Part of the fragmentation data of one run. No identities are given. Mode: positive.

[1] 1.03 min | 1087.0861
# > 40 %
922.0109
# 10–40 %
166.0767	923.0089
# ≤ 10 %
103.0379	120.0619	121.8859	147.0937	167.0754	198.0680	227.9977	247.1419	268.1114	274.1508	329.1328	436.2412	512.2070	576.1946	590.3188	657.2877	675.5308	689.2138	783.1906	811.6502	864.0932	899.2000	905.9307	920.1124	922.1309	923.2023	923.2642	924.0157	924.0520	927.2839	932.2119	939.2413	946.0588

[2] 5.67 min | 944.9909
# > 40 %
48.9754	129.0879	178.0477	215.1355	221.1310	246.1336	257.1141	258.1154	307.2181	412.1686	443.1526	457.0830	495.2003	510.9572	836.6920	944.9835
# 10–40 %
136.0602	173.0090	176.0504	200.0905	259.2120	269.1835	299.1977	375.2118	424.2547	447.2801	489.1055	502.9052	518.2990	562.2700	576.2664	739.6846	744.4880	822.7147	827.0367	830.7913

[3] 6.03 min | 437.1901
# > 40 %
437.1894
# 10–40 %
80.9270
# ≤ 10 %
85.0366	119.0709	135.0071	135.0972	140.0524	155.0000	157.0538	159.0634	176.0162	178.1247	195.0413	199.9332	227.1851	254.2083	268.1930	273.0987	298.2358	301.9793	303.1253	304.1103	320.1251	331.1523	333.1595	339.2175	339.2468	352.9373	407.1875

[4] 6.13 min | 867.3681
# > 40 %
453.1622
# 10–40 %
454.1668	455.1642
# ≤ 10 %
84.0237	86.0737	104.0900	112.0294	120.0641	132.0914	136.0647	191.0442	217.0788	229.1427	267.0706	267.1193	277.1840	295.1290	339.0230	346.1761	391.1302	408.8575	414.4396	418.7690	432.1071	434.8346	437.1838	446.2041	454.0339	456.1694	488.2526	543.2063	602.7723	607.6873	650.8917	727.5693	810.3818

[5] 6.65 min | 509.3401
# > 40 %
184.0605
# 10–40 %
104.0898	120.0600	140.1253	155.0742	167.0390	185.0657	239.0614	250.0193	371.9801	474.2629	490.3251	493.2379
# ≤ 10 %
95.0668	136.0555	185.9782	201.1210	215.0042	226.0656	231.0940	249.0928	258.1121	307.1344	317.9942	337.0953	365.1449	366.3120	400.1218	400.2610	404.0163	415.7682	445.2097	459.3126	488.1825	491.3457	496.9800

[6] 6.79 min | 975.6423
# > 40 %
496.3376	497.3409
# 10–40 %
68.8898	104.0888	175.0783	184.0614	459.2344	518.3218	519.3214
# ≤ 10 %
53.0671	140.0476	327.2205	359.9176	457.2357	460.2502	489.8925	498.3442	516.3453	520.3163	534.2873	544.3376	545.3269	551.0834	577.2782	596.3326	602.1577	602.3869	622.1653	626.3126	630.6204	633.6371	637.2351	656.3450	705.4764	842.2610	898.6455

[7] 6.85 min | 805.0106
# > 40 %
544.3354	545.3345
# 10–40 %
104.0929	169.1837	485.2651	544.4360	605.5481
# ≤ 10 %
129.0834	146.9695	243.0896	289.8430	339.2703	340.3092	360.9670	366.1295	413.2145	475.1813	502.3035	509.2645	510.3462	511.8967	518.3177	518.3803	519.3312	523.3499	542.6138	546.3320	551.6485	560.3107	568.3292	602.2848	619.5701	641.1758	656.3556	663.5972	760.0651

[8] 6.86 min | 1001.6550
# > 40 %
184.0633	522.3529
# 10–40 %
480.3080	518.3190	523.3540	524.2700	544.3294
# ≤ 10 %
86.0775	104.0861	120.0622	149.0582	154.9951	162.8619	185.0668	215.1268	258.1091	323.1556	339.2803	462.2977	481.3077	481.3943	482.3150	496.3493	502.2842	505.3516	508.2291	520.3394	523.4078	524.3517	525.3880	540.2597	545.3379	587.3431	604.3165	669.3610	888.1890

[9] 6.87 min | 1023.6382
# > 40 %
544.3356	545.3383
# 10–40 %
485.2540	522.3560
# ≤ 10 %
105.0886	146.9660	175.1074	184.0600	223.0154	224.2045	227.2870	229.1340	332.1262	460.2849	492.3602	497.3459	497.9072	500.1053	502.2880	504.2974	518.3174	519.3135	521.1635	523.3453	524.2781	525.2650	527.2899	534.8809	546.2751	546.3337	547.2791	548.2956	548.4552	568.2491	629.2520	658.1449

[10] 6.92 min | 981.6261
# > 40 %
544.3326
# 10–40 %
104.0901	485.2671	504.3359	545.3401	546.3512	635.3501
# ≤ 10 %
63.0889	184.0502	302.0620	387.2675	401.2839	421.9117	423.0435	425.2667	459.2829	474.2198	482.3491	485.1567	501.2304	502.3012	517.2721	518.3306	544.4235	545.2401	545.4329	560.3179	579.2098	582.2710	623.4904	625.4576	771.6344	776.3076	831.4388	893.5463	903.4377

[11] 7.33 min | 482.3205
# > 40 %
341.2994
# 10–40 %
85.0456	310.3084	310.3584	342.3034
# ≤ 10 %
67.0537	85.0823	89.0412	96.0697	98.9660	109.0855	110.0433	121.0794	123.1005	125.1227	126.9956	137.1266	154.9974	173.0037	187.0588	191.7758	195.0494	198.1155	203.0739	207.0567	223.0210	223.1902	224.1833	266.2850	278.3403	326.3040	328.2749	337.0973	340.2943	359.2503	383.1626

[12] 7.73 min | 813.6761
# > 40 %
184.0615
# 10–40 %
50.9845	134.9881	136.0650	138.9770	158.9507	167.0136	184.0936	185.0722	190.0073	204.0727	207.9841	208.9889	214.0640	229.1191	236.8507	256.0756	264.2612	276.7180	286.0215	292.1019	309.8934	337.2726	356.0291	365.2898	366.1331	389.3873	428.6972	448.2860	463.0445	475.3596	533.3559	537.3069	559.1356	605.5411	630.6395

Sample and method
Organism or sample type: Homo sapiens
Mass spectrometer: maXis
Study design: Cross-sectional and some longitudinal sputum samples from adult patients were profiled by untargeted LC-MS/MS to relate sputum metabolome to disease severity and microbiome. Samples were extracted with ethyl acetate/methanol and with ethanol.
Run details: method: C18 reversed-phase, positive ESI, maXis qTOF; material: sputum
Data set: Cross Sectional CF Sputum Samples
Tags: cystic fibrosis, sputum
